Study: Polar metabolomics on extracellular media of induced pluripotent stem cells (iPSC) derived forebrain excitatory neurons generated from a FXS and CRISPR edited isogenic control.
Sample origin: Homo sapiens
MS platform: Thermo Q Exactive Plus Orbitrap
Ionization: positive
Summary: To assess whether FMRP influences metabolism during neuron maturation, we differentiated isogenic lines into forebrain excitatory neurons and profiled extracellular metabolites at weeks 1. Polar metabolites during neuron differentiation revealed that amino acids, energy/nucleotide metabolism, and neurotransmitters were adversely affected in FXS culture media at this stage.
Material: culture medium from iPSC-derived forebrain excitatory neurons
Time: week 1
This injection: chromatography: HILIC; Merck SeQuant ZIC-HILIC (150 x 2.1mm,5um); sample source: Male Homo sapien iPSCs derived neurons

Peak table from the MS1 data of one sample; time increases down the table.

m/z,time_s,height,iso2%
238.180,776,2.7e4,-
311.269,776,2.2e4,-
182.085,778,7.8e4,-
179.154,778,6.6e4,-
179.118,778,3.0e4,-
200.201,778,2.5e4,-
70.066,779,2.6e5,-
235.913,779,7.6e4,-
121.076,779,3.3e4,-
252.144,779,3.1e4,-
116.002,779,2.7e4,-
149.071,779,2.6e4,-
81.070,779,2.5e4,-
232.169,779,2.4e4,-
208.170,781,3.5e4,-
123.092,781,3.1e4,-
192.102,781,2.9e4,-
388.213,782,3.0e4,-
279.093,784,4.2e4,-
429.279,784,2.6e4,-
149.013,785,3.9e4,-
165.071,785,3.1e4,-
286.237,785,2.9e4,-
237.911,785,2.6e4,-
137.082,785,2.5e4,-
117.139,785,2.5e4,-
70.066,786,2.7e5,-
175.129,786,2.5e5,-
233.915,786,8.1e4,-
175.131,786,8.0e4,-
150.077,786,3.2e4,-
74.118,786,2.4e4,-
219.070,786,2.4e4,-
157.108,788,1.0e5,-
180.136,788,8.0e4,-
175.140,788,7.9e4,-
175.105,788,7.5e4,-
175.101,788,7.1e4,-
220.112,788,5.1e4,-
221.074,788,3.9e4,-
